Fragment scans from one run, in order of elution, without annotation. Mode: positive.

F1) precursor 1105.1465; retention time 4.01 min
strong (>30%): 662.4094 663.4088 1031.5917
medium (5-30%): 480.2788 498.2887 516.2983 664.4044 665.4173 1032.6013 1033.5906
weak (<5%): 664.3221 1034.5854 1035.5984 1105.1329

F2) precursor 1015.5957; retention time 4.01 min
strong (>30%): 462.2646 480.2768 498.2880 516.2970
medium (5-30%): 337.2518 463.2643 464.2745 480.2215 481.2796 482.2778 499.2938 500.2729 517.2941 1015.5873

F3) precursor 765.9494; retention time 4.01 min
strong (>30%): 462.2655 464.2845 480.2766 498.2867 516.2971
medium (5-30%): 337.2585 460.2577 463.2696 481.2762 482.2876 499.2904 500.2941 517.3033 518.3034

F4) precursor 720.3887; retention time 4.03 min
strong (>30%): 188.0703 205.0976 462.2689
medium (5-30%): 130.0647 159.0950 189.0753 190.0733 206.0993 337.2334 337.2589 338.2562 463.2677 480.2858
weak (<5%): 207.1088

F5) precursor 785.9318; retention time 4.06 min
strong (>30%): 462.2682 463.2745 480.2784 498.2924
medium (5-30%): 337.2480 464.2590 465.2770 481.2851 499.2922 500.2945 516.3019 517.3041 520.2708 538.2841

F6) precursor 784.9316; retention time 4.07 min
strong (>30%): 462.2667 480.2771 498.2869
medium (5-30%): 337.2460 463.2702 464.2628 481.2816 499.2928 516.2997
weak (<5%): 482.2818 484.2331 500.2843 517.2983 538.2816

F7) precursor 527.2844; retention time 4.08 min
strong (>30%): 462.2659 463.2697 484.2355
medium (5-30%): 208.0624 319.2405 337.2501 464.2657 485.2389 486.2320 502.2496 503.2471 520.2571 521.2608 522.2539

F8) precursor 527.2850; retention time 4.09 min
strong (>30%): 462.2681 463.2718 484.2365
medium (5-30%): 337.2526 338.2558 464.2689 473.2509 473.7555 485.2398 486.2400 502.2472 503.2521 520.2599 521.2607

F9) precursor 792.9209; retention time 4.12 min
strong (>30%): 462.2670 463.2689 480.2773 498.2897
medium (5-30%): 337.2507 464.2696 481.2809 482.2771 499.2944 516.2986
weak (<5%): 338.2561 500.2827 517.3021

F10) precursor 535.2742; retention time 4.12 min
strong (>30%): 462.2662 463.2699
medium (5-30%): 319.2409 337.2527 338.2554 464.2693 480.2761 481.2458 500.2134 501.2161 518.2231 520.2573
weak (<5%): 502.2412 519.2308

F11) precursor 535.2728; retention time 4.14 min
strong (>30%): 462.2653 463.2699
medium (5-30%): 337.2523 464.2706 480.2748 481.2374 500.2121 501.2161 518.2238
weak (<5%): 319.2380 338.2563 481.7432 519.2275 520.2518

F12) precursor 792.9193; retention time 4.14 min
strong (>30%): 462.2671 463.2702 480.2779 498.2887
medium (5-30%): 337.2514 464.2679 481.2824 482.2797 499.2916 516.2978 517.3015
weak (<5%): 338.2555 465.2744 500.2937

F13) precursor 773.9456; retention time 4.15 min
strong (>30%): 462.2664 463.2700 480.2777 498.2876 516.2989
medium (5-30%): 337.2522 464.2694 481.2801 482.2780 499.2902 500.2889 517.3016
weak (<5%): 338.2512 518.2974

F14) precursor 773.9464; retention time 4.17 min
strong (>30%): 462.2663 480.2774 498.2879 516.2986
medium (5-30%): 337.2507 463.2705 464.2706 481.2804 482.2828 499.2923 500.2899 517.3009
weak (<5%): 465.2731 518.3037

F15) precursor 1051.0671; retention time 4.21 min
strong (>30%): 462.2669 480.2780 481.2781 498.2853 516.3000 1031.5963 1032.5906 1033.6006
medium (5-30%): 499.2910 500.2936 517.3081 518.2988 533.3315 1051.0829

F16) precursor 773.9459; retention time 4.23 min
strong (>30%): 462.2662 480.2768 498.2878 516.2977
medium (5-30%): 337.2514 463.2695 464.2679 481.2809 482.2772 499.2912 500.2890 517.3011
weak (<5%): 518.3024

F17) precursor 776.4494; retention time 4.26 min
strong (>30%): 462.2667 463.2700 480.2772 498.2882 516.2985
medium (5-30%): 337.2518 464.2690 481.2809 482.2805 499.2910 500.2898 517.3014
weak (<5%): 338.2562 518.3010

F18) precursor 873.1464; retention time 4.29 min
strong (>30%): 462.2637 480.2779 498.2885 516.2995
medium (5-30%): 337.2529 463.2706 464.2647 465.2570 481.2822 499.2859 500.2916 517.2931 518.2949
weak (<5%): 480.2223

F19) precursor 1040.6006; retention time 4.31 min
strong (>30%): 480.2782 498.2859 516.2996 1031.5892 1032.5957
medium (5-30%): 462.2647 499.2886 500.2913 517.3064 533.3235 538.2808 1033.5940 1035.5867 1036.5920

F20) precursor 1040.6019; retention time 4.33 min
strong (>30%): 462.2628 480.2766 498.2867 516.2968 1031.5990 1032.5957
medium (5-30%): 481.2834 499.2858 501.2945 517.3028 533.3202 538.2795 1033.5894 1034.5955

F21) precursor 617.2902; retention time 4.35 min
strong (>30%): 183.1152 203.2256 227.1310 269.9281 313.9455 335.2364 336.2110 456.2684 457.2545 480.2501 492.2853 539.9926 581.2719 582.3123

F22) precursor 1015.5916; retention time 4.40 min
strong (>30%): 462.2688 480.2742 498.2882 499.2876 516.3046
medium (5-30%): 337.2439 463.2711 464.2712 474.1848 475.1967 481.2769 500.2849 516.2629 517.3052

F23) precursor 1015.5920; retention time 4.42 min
strong (>30%): 462.2665 480.2820 498.2899
medium (5-30%): 326.2323 463.2695 464.2785 481.3091 482.2831 499.2884 500.3002 516.2957 517.3077
weak (<5%): 337.2551 518.2995

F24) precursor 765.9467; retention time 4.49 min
strong (>30%): 462.2688 463.2703 480.2763 481.2812 498.2869 516.2961
medium (5-30%): 337.2456 460.2959 464.2783 482.2741 496.2627 499.2953 500.2863 517.3035

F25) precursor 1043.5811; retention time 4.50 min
strong (>30%): 480.2771 498.2913 516.2993 517.3080 1031.5991 1032.5966
medium (5-30%): 462.2658 463.2731 481.2884 499.2867 533.3263 538.2786 1033.5956 1034.5929

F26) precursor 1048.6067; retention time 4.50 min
strong (>30%): 462.2670 480.2773 498.2895 499.2932 516.2985 1031.5978
medium (5-30%): 337.2535 463.2672 481.2791 500.2908 517.2961 533.3196 538.2819 1032.5939

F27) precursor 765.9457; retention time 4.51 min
strong (>30%): 462.2672 463.2687 480.2766 498.2903 516.2990
medium (5-30%): 464.2727 465.2749 481.2868 482.2767 499.2913 500.2909 517.3046
weak (<5%): 337.2522 483.2767

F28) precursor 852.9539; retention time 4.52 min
strong (>30%): 480.2776 498.2871 516.2975 674.3167 675.3216
medium (5-30%): 156.0776 462.2644 463.2730 481.2767 482.2693 499.2992 517.3127 674.2229 676.3164

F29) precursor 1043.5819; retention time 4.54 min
strong (>30%): 480.2811 498.2888 516.2999 1031.5907 1032.6038
medium (5-30%): 462.2648 463.2679 481.2775 499.2908 500.2879 517.3073 533.3243 538.2665 1033.5945

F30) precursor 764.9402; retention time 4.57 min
strong (>30%): 462.2673 480.2770 498.2894
medium (5-30%): 337.2522 463.2683 464.2756 481.2800 482.2768 499.2877 516.3002 517.3040
weak (<5%): 338.2548 355.2572 496.2848

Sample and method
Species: Mus musculus
Acquired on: maXis
Extract: methanol-water (7:3)
Treatment: vehicle gavage
Method: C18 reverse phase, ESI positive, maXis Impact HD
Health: healthy
Material: gall bladder
Background: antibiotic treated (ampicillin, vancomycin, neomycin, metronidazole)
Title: Antibiotic Mice All Tissue
